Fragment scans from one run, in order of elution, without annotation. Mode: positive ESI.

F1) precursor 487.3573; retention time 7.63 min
strong (>30%): 487.3576
medium (5-30%): 109.1008 133.0635 156.8262 179.1266 255.2778 315.1451 319.1989 399.2830 445.2611

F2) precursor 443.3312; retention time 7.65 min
strong (>30%): 443.3323
medium (5-30%): 133.0841 168.0745 181.0527 184.0784 197.1202 258.0335 261.0280 368.3494 376.2781

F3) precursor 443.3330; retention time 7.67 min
strong (>30%): 443.3336
medium (5-30%): 123.1228 140.0670 147.1152 164.0170 261.1272 264.2939 270.3110 320.1902 321.6539

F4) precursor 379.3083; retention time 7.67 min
strong (>30%): 379.3075
medium (5-30%): 98.0777 149.1025 167.1015 184.0700 224.0747 251.0398 264.2717 265.2716 345.3168

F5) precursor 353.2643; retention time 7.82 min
strong (>30%): 184.0706 338.3375
medium (5-30%): 104.1033 121.0998 124.9974 126.1233 130.1603 193.1602 264.2655 339.3402

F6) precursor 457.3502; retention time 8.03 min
strong (>30%): 174.1457 438.3313 457.3470
medium (5-30%): 132.0994 144.0765 184.0722 264.2651 325.3084 331.0135 439.3457

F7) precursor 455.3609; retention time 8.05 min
strong (>30%): 144.0782 174.1489 184.0720 188.0645 378.3153 379.3177 380.3268 382.3437 438.3394 439.3353

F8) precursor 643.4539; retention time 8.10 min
strong (>30%): 313.1739 353.2630
medium (5-30%): 144.0836 286.3046 314.1767 351.2480 352.2670 354.2699 387.2049 547.3622

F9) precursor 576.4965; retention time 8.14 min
strong (>30%): 161.0577 179.0681 286.3077 287.3121
medium (5-30%): 104.1074 162.0611 180.0710 268.2917 289.2094 435.8291

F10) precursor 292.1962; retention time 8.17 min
strong (>30%): 133.0633 161.0578
medium (5-30%): 162.0602
weak (<5%): 103.0537 118.0395 134.0662 179.0650

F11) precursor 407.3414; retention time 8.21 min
strong (>30%): 184.0706 407.3395
medium (5-30%): 156.0158 177.1129 186.0787 264.2676 265.2733 266.2638 324.3627 405.2896

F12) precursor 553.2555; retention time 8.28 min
strong (>30%): 553.2557
medium (5-30%): 109.0996 119.0832 144.1145 155.0105 378.3702 409.3666 419.1834 420.1881 506.3694

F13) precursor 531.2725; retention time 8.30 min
strong (>30%): 119.0847
medium (5-30%): 107.0527 109.0302 111.0418 120.0861 133.0641 135.0775 145.1089 184.0732 263.1252

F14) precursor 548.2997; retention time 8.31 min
strong (>30%): 119.0841
medium (5-30%): 120.0889 129.0518 133.0642 134.0691 135.0783 239.1305 263.1248 409.3662 410.3737

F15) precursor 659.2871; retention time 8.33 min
strong (>30%): 659.2883
medium (5-30%): 204.0859 264.2654 280.2598 376.2397 379.7608 400.8098 502.4910 503.5095 520.5109

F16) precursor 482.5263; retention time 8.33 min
strong (>30%): 254.2814 258.2746 482.5292
medium (5-30%): 184.0776 201.0488 255.2882 312.3200 341.3057 464.5173 465.5207

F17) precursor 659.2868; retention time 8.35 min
strong (>30%): 659.2863
medium (5-30%): 186.0732 264.2676 269.1717 321.2363 395.2295 478.3310 520.5076 521.5164 583.2419

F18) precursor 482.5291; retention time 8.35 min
strong (>30%): 482.5275
medium (5-30%): 129.1394 254.2804 255.2864 258.2746 323.1393 331.2119 341.2998 342.3498 464.5202

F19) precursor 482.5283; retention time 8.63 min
strong (>30%): 482.5287
medium (5-30%): 139.1112 167.1068 199.0535 254.2785 258.2771 420.3534 464.5125 465.5189 479.3721

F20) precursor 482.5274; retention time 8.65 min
strong (>30%): 482.5285
medium (5-30%): 132.1113 201.0514 242.1312 254.2815 258.2788 259.2771 286.3128 341.3064 480.5497

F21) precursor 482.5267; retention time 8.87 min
strong (>30%): 482.5277
medium (5-30%): 201.0470 254.2823 258.2780 268.3004 282.3203 283.2786 464.1238 464.5136 480.4193

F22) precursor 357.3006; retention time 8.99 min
strong (>30%): 184.0708
medium (5-30%): 111.9661 135.1122 136.0752 225.1864 253.2531 258.2828 264.2673 272.1414 355.2793

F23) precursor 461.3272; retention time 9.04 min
strong (>30%): 161.0590
medium (5-30%): 124.0358 139.1114 149.0194 162.0609 179.0675 180.1900 282.2830 343.2225 459.3617

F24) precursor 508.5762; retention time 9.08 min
strong (>30%): 508.5762
medium (5-30%): 225.1836 254.2475 258.2740 264.2662 270.3083 355.0231 506.3384 506.3783 506.5606

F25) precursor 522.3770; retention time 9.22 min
strong (>30%): 132.0997 149.0214
medium (5-30%): 130.1570 133.1058 150.0242 167.0316
weak (<5%): 113.1287 168.0391 254.2483 493.4894

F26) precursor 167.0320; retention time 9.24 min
strong (>30%): 124.0858
medium (5-30%): 92.0376 93.0356 102.0469 103.0609 109.0802 121.0265 125.0876 149.0184 150.0258

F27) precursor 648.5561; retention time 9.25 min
strong (>30%): 149.0219 258.2772
medium (5-30%): 150.0246 167.0315 259.2794
weak (<5%): 113.1301 168.0393 264.2673 279.1588 282.2743

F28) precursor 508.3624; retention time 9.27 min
strong (>30%): 149.0215
medium (5-30%): 118.0859 150.0263 167.0321 168.0376 254.2458 254.2761 447.3858 506.3753
weak (<5%): 116.0746

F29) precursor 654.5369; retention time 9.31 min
strong (>30%): 337.2703
medium (5-30%): 245.2222 261.2187 335.2539 338.2753 339.2838 413.2654 599.4991 600.5029 617.5130

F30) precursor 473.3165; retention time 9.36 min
strong (>30%): 305.1280 361.1913 362.1934
medium (5-30%): 120.0790 147.1133 166.0899 306.1377 413.2672 414.2768 470.4855

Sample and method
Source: Homo sapiens
Instrument: maXis
This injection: clinical group: cystic fibrosis; material: cystic fibrosis sputum; treatment: culture in medium at set pH; dose: pH 7
Dataset: WinCF pH Experiment Dec 2015
